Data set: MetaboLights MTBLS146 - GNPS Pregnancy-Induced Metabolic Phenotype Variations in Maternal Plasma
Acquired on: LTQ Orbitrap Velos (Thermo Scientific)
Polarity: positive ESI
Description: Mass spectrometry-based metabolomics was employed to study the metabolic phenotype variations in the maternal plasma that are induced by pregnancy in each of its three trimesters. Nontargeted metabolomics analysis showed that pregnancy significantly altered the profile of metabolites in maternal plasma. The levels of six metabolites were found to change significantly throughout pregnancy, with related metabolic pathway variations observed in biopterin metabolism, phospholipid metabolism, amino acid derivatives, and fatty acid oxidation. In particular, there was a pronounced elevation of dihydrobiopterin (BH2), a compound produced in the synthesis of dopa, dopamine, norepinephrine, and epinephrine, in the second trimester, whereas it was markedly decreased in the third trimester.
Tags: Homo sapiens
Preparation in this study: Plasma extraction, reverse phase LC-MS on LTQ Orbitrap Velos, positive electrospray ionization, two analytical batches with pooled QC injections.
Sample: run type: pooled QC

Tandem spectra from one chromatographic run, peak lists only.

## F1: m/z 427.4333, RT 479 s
338.7757:37 339.7603:999 395.3920:459 396.0152:605 413.4395:104

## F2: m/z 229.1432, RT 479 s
111.1371:68 129.1101:305 141.1763:43 147.0958:392 185.1196:24 187.1913:24 193.1844:117 197.1943:49 201.1277:29 211.1817:999

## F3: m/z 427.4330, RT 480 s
338.8754:46 339.7758:915 395.7402:999 413.4285:87

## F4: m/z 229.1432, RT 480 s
88.0874:41 111.0853:59 129.0844:309 141.0972:41 147.0939:365 182.9893:23 187.2259:28 193.1293:116 197.0681:44 211.1557:999

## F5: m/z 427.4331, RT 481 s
338.8042:33 339.7230:982 394.8188:182 395.7339:999 413.4616:85

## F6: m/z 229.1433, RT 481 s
83.1056:43 111.1008:59 129.0807:319 141.0745:40 147.0723:410 187.1306:26 193.1127:117 197.0196:45 201.1118:25 211.1356:999

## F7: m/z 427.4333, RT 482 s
271.2119:35 340.0386:999 381.3479:22 396.1418:719 413.4645:190

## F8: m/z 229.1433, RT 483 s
83.0985:35 88.0794:43 111.0453:56 129.0394:313 141.0581:51 147.0414:387 193.0842:129 196.9940:47 201.1295:25 211.1244:999

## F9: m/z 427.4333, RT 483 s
338.8494:53 339.7677:999 396.1790:263 413.4210:102

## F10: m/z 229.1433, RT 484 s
83.0960:41 88.1038:36 111.0905:54 129.0684:323 141.1188:43 147.0979:377 187.1821:32 193.1162:116 197.0582:48 211.1228:999

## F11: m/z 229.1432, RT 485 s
83.0974:43 88.1082:47 111.0535:57 129.0698:307 141.0656:39 147.0593:382 185.0828:32 193.0970:120 197.0373:50 211.1298:999

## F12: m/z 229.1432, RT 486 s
88.1138:42 111.0928:57 129.0815:328 141.1841:53 147.0721:420 185.1689:28 193.1082:122 197.0465:51 201.0728:35 211.1236:999

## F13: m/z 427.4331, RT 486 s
271.2489:29 340.0460:999 381.3259:21 396.1299:650 413.3911:188

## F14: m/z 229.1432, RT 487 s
83.1089:41 88.1081:48 111.0809:51 129.0662:301 141.1359:37 147.0769:383 183.0630:32 193.1171:122 197.0140:36 211.1207:999

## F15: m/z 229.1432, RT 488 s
88.1176:46 111.0705:64 129.0749:345 141.1747:42 147.0428:382 182.9603:26 187.0984:27 193.1624:128 197.0693:46 211.1114:999

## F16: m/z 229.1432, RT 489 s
83.0863:37 88.0843:40 111.0617:58 129.0594:300 141.0974:48 147.0458:388 193.0778:123 196.9906:45 201.0887:23 211.0988:999

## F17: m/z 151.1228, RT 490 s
89.0781:263 95.0800:149 107.0720:172 108.0779:108 109.1066:269 118.9795:925 121.0082:145 122.1177:201 123.1003:756 133.0644:999

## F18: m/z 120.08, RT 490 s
79.1138:60 87.0486:67 88.9693:476 89.9668:231 92.1232:78 93.0594:999 102.1171:197 103.0889:729 104.0503:332 105.0074:563

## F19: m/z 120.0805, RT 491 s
74.0740:44 89.1061:208 90.0389:94 93.0415:999 104.0627:164 105.0724:203

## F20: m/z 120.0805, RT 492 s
87.0355:39 89.0670:197 90.0997:81 91.0988:143 93.1089:999 94.0706:64 102.0672:30 103.1069:651 104.0404:123 105.0335:193

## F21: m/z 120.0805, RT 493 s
74.0489:30 88.9998:77 90.0084:43 91.0940:147 93.1007:999 94.0935:28 103.1009:729 104.0685:119 105.0690:157 111.0426:34

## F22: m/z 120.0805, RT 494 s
79.0331:31 90.0369:50 92.1003:32 93.0663:999 102.1285:43 103.1369:477 104.0181:28 105.0185:111

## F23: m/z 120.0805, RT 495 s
74.1003:44 89.0309:51 90.0931:22 93.1100:999 104.0423:67 105.0887:65

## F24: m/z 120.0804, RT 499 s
89.0839:74 93.0870:999 103.0570:713 105.1085:49

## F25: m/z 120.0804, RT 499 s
74.0796:22 79.0059:35 81.0898:22 89.0504:32 90.1116:25 93.0573:999 103.1192:693 105.0151:105

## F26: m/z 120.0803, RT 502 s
89.0052:99 90.0232:40 91.0988:102 93.0985:999 103.0107:700 104.0713:61 105.0309:47

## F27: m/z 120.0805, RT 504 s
81.0878:21 89.0519:71 90.0463:65 91.0930:57 92.1159:44 93.0645:999 102.0601:106 103.0768:672 103.9815:24 105.0752:104

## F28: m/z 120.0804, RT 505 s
89.0762:61 89.9559:62 93.1101:999 102.0771:134 103.0794:561 104.1181:129 105.1419:172

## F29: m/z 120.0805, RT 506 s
60.0355:28 74.0604:31 86.9778:27 89.0777:102 90.0978:119 93.0739:999 103.0898:631 104.0534:151 104.9839:175

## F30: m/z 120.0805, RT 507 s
89.0273:181 90.0149:191 91.0023:149 92.0831:79 93.0688:999 103.9945:143 105.0455:360 107.0430:29 117.0322:45

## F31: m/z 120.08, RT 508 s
88.0436:33 89.0266:225 90.0724:217 93.0762:999 103.0709:356 103.9945:196 104.9869:465 111.0836:38 117.0316:37

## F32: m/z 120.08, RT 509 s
74.0723:109 88.0832:65 88.9715:299 89.9532:222 91.1031:191 93.0782:999 103.1071:215 103.9857:329 104.9834:529 107.1349:40

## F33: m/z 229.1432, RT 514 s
88.1233:59 111.0875:62 129.0648:313 147.0682:427 185.1136:33 193.1043:132 197.1172:65 199.0338:35 201.0562:38 211.1176:999

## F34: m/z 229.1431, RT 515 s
88.0790:42 111.0659:59 129.0488:313 141.1149:44 147.0474:356 185.0797:38 193.0770:105 197.0586:49 198.9863:32 211.1205:999

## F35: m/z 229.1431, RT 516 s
88.1104:45 111.0969:60 129.0973:309 141.1140:43 147.0576:407 185.0387:32 193.1197:109 197.0458:46 201.0898:32 211.1392:999

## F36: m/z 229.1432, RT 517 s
83.0920:45 111.0738:60 129.0706:325 141.0955:50 147.0726:397 193.1026:119 197.0547:47 199.0436:37 201.0931:31 211.1309:999

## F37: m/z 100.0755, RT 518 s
54.0366:24 56.0330:922 71.0513:999 72.0438:678 73.0873:34 81.0598:332 83.0467:311 84.0082:27

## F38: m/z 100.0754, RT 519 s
54.0442:31 55.0794:32 56.0460:999 58.0528:204 69.0943:38 71.0984:906 82.0896:551 84.0012:40

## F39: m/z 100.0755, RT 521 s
56.0046:999 58.0268:141 71.0868:718

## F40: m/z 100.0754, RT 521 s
56.0308:999 71.1045:373 72.1016:350 81.1091:132 82.0514:486 83.0606:172

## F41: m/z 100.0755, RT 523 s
56.0413:999 57.0751:95 71.0480:534 75.0050:29 81.1050:164 83.0639:265 84.0362:20

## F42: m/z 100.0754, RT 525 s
55.0321:39 57.0826:95 58.0496:270 68.0148:22 71.0500:999 81.0629:499 82.0879:766

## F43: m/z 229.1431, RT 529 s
88.0978:55 111.0497:54 129.0519:316 141.0838:43 147.0738:386 187.1028:41 193.0975:123 197.0675:54 199.0482:27 211.1378:999

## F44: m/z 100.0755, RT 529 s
55.0683:31 56.0491:322 57.0650:109 70.0662:30 71.0429:999 72.0632:649 74.9609:47 81.0972:360 82.0281:355

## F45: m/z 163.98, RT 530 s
117.9822:159 118.9688:26 131.9341:999 133.0716:36 133.9513:498 135.0830:40 136.1131:31 146.0766:22

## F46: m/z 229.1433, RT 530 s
83.0950:39 88.1000:57 111.0731:64 129.0385:328 141.0743:46 147.0512:392 185.1056:33 193.0895:110 197.0464:64 211.1045:999

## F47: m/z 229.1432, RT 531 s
83.1115:45 88.1128:57 111.1057:66 129.0814:333 141.0899:46 147.0518:363 187.1362:38 193.1133:108 197.0292:71 211.0993:999

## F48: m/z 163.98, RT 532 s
104.0070:23 117.9946:181 118.9760:30 131.9514:999 133.0613:34 133.9556:461 135.1223:34 136.1004:40 146.0630:29 149.9392:24

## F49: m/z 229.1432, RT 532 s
129.0846:302 141.1144:38 147.0765:385 165.1102:30 185.0927:30 187.1631:39 193.2169:112 197.1336:58 201.0810:29 211.1592:999

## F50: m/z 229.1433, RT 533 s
83.1198:46 111.0824:56 129.0813:313 141.1016:51 147.0661:411 185.0698:35 193.0729:103 197.0221:64 201.0390:35 211.1290:999

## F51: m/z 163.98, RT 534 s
118.0181:183 119.0641:22 131.9707:999 133.0459:38 133.9828:456 135.0602:44 136.1695:31 146.0542:21 150.0045:22

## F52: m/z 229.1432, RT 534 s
83.0912:44 88.1053:53 111.0450:70 129.0563:318 141.0876:45 147.0507:378 187.1098:37 193.0953:119 197.0245:67 211.0952:999

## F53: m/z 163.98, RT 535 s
117.9900:179 118.9731:24 131.9303:999 133.0311:41 133.9656:466 135.0565:55 136.1097:29 146.0783:28

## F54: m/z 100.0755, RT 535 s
54.0539:25 69.0829:36 71.0654:460 72.0805:424 81.1014:119 83.0745:999

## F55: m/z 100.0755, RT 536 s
56.0835:177 71.0609:999 75.0104:28 81.0779:351

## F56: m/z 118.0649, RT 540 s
59.0433:22 75.0919:26 86.9867:89 88.0267:24 89.0088:999 91.1286:42

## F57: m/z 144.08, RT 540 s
84.1150:712 99.1352:251 100.0170:204 101.0573:589 111.0793:219 112.0734:999 116.0497:769 117.1397:968 126.0947:875 127.1600:779

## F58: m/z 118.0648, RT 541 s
72.0963:313 86.9981:68 89.0036:999 100.0923:108

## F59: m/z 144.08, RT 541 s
84.0696:957 99.0906:638 100.0696:352 101.0042:354 112.1315:877 116.0820:895 117.1487:999 126.1485:837 127.0170:563 129.0767:118

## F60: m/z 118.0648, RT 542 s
72.0803:685 88.0182:40 88.9457:999 90.1108:39 91.0430:116 100.1342:135

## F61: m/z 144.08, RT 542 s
85.0950:105 99.9349:83 100.9706:378 108.9868:241 113.0499:117 116.1437:319 117.0156:999 126.1221:339 127.1305:639 129.1097:149

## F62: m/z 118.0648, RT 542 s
86.0173:24 86.9717:104 87.9714:84 88.9727:999 100.1308:79 101.0069:23 103.1027:35 105.0846:49

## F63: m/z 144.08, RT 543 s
98.1194:705 99.0024:94 101.1242:219 103.1244:149 111.0033:85 112.1027:877 113.0287:373 117.1344:999 126.1057:913 127.1331:608

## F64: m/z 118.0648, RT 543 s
70.1745:23 72.1797:439 87.1059:113 88.9987:999 90.2284:66 91.2352:36 100.1421:115

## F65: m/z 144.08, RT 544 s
84.0687:817 99.0556:205 100.1308:146 101.0728:690 112.0714:663 116.0317:171 117.0984:783 119.0544:89 127.1318:999 129.1635:105

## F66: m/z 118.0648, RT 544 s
58.0810:46 61.0655:21 88.9848:999 101.0121:34 105.0449:63

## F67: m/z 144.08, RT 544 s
99.9954:307 101.0564:600 103.0403:109 112.1502:951 114.9986:138 116.1301:381 123.1575:82 127.1060:999 128.1595:218 130.0711:103

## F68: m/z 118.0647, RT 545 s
61.0636:23 73.0567:28 75.0158:30 87.0604:131 88.1217:22 88.9759:999 91.0936:162 101.0916:25 115.1276:22

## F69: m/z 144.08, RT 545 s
88.1111:93 98.0581:356 100.0760:240 101.1099:999 112.0788:941 113.1032:310 115.0492:544 116.1446:866 118.0924:115 129.9456:89

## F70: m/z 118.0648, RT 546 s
86.0571:39 87.0912:67 88.9969:999 100.1288:101 101.1354:36 105.1279:88 115.1137:24

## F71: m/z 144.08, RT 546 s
84.1085:521 99.0535:197 99.9390:220 101.0526:684 112.0671:999 113.1523:130 116.1555:262 117.0713:428 126.1039:574 127.1188:999

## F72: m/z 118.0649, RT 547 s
58.0763:31 72.0664:209 87.0420:90 87.9420:30 88.9745:999 91.0887:50 101.0924:35 102.9857:20 104.9927:45

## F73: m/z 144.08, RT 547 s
98.0480:536 99.0760:522 100.0444:224 101.0052:513 112.1016:999 113.0955:136 116.1389:286 117.1031:430 126.1549:852 127.0679:668

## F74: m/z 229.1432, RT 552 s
129.1126:325 147.0889:391 156.1584:63 183.0903:82 185.1618:52 186.1734:49 193.1551:119 197.1100:58 201.1191:46 211.1715:999

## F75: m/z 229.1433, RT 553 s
88.1246:45 111.1327:59 129.0518:323 147.0796:379 183.0109:64 185.0576:55 186.1552:45 193.1286:110 197.0523:61 211.1583:999

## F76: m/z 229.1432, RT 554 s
111.0732:69 129.1051:300 141.0977:41 147.0596:380 183.0190:57 185.0508:53 193.1335:127 197.0934:70 201.0645:52 211.1834:999

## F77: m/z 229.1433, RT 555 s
88.0793:53 111.1395:66 129.0960:340 141.1234:47 147.0914:400 183.0131:48 193.1146:123 197.0004:76 201.0949:47 211.1470:999

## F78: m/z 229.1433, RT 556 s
88.1174:56 111.1005:58 129.0755:328 147.1068:390 183.0118:51 186.1287:51 193.0936:114 197.0055:78 201.0407:57 211.1394:999

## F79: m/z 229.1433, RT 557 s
88.0917:57 111.0815:55 129.0593:298 147.0559:374 182.9949:36 186.1702:48 193.1140:112 197.1285:66 201.0269:50 211.0887:999

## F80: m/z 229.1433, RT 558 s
111.1080:61 129.1209:340 141.1490:44 147.0925:408 183.1028:47 185.1145:45 193.1344:124 197.0892:87 201.0822:67 211.1297:999

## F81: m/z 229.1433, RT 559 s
83.1106:39 129.0572:329 141.1021:38 147.0643:381 183.0590:34 186.1426:39 193.1067:129 197.0723:80 201.0310:80 211.1051:999

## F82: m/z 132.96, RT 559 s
87.0749:57 88.0768:24 89.0009:999 90.0606:27 101.0629:172 105.1084:161 115.0912:20

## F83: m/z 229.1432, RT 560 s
83.1097:43 88.1005:60 111.1008:62 129.0758:310 147.0654:384 186.1085:44 193.0799:121 197.0858:77 201.0441:74 211.1425:999

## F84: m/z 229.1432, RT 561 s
83.1033:48 88.1181:53 111.0684:53 129.0643:329 141.1755:41 147.0508:407 193.1039:119 197.0338:79 201.0069:78 211.1126:999

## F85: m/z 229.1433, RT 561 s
129.0837:308 141.0975:41 147.0503:399 185.0584:38 186.1313:39 187.1116:39 193.1331:107 197.0854:73 201.0862:76 211.1289:999

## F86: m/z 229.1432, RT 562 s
88.1092:55 129.0768:321 141.1161:47 147.0818:392 186.1480:33 187.1557:39 193.1407:131 197.0320:64 200.9697:104 211.1357:999

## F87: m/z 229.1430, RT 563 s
83.1177:42 111.0859:53 129.0641:307 147.0716:370 185.0524:43 187.1236:40 193.0913:114 197.0880:60 200.9952:106 211.1176:999

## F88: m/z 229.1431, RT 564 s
129.0935:291 141.1099:47 147.0971:384 183.1677:40 185.1167:38 187.2107:32 193.1525:107 197.0826:60 201.0008:155 211.1541:999

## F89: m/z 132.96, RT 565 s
87.0662:60 88.0100:26 88.9366:999 90.0098:33 101.0188:157 105.0677:118 115.1035:21

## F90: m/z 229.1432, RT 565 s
88.1184:55 111.0953:66 129.0830:311 141.1055:47 147.0902:375 186.1222:39 193.0889:105 197.0766:78 201.0305:135 211.1407:999

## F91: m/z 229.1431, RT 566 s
88.1181:63 111.0846:58 129.0720:318 141.1248:43 147.0973:400 185.0976:42 193.1067:107 197.0800:72 201.0451:156 211.1733:999

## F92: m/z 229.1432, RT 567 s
88.1041:52 111.0563:50 129.0752:336 141.1335:43 147.0621:379 187.1222:42 193.0805:110 197.0435:61 201.0030:191 211.0761:999

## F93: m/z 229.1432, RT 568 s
88.1041:44 129.0897:313 141.1475:44 147.0476:408 183.1816:36 187.1175:41 193.0971:104 197.0787:68 201.0226:171 211.1233:999

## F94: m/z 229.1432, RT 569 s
88.1082:54 111.0673:50 129.0371:308 141.0896:47 147.0583:387 186.1261:46 193.0889:125 197.0554:75 200.9559:160 211.1021:999

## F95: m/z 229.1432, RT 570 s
111.0694:48 129.0865:293 141.1045:39 147.0574:393 183.0303:38 187.1725:49 193.0881:115 197.0855:77 201.0188:131 211.1553:999

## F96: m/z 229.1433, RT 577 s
88.1199:65 111.0701:65 129.0721:298 147.0738:374 186.0908:41 187.1743:41 193.1011:130 197.0632:78 201.0458:72 211.1332:999

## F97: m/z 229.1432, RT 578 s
83.1016:47 88.0797:53 111.0649:56 129.0671:295 147.0531:393 183.0037:39 193.1020:105 197.0587:66 201.0356:55 211.1308:999

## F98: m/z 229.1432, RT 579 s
88.0951:57 111.0379:55 129.0326:334 147.0244:403 181.0837:49 185.0593:43 193.0746:112 197.0340:77 201.0496:47 211.1054:999

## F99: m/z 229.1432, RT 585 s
111.1475:62 129.0552:328 141.1189:47 147.0616:386 181.1334:83 185.0270:49 193.1018:103 197.0751:75 201.0909:48 211.1188:999

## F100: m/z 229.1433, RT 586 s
111.0915:55 129.1202:328 147.0653:392 185.1504:46 187.1248:32 193.1751:104 197.0653:104 201.0945:43 211.1665:999 214.1950:37
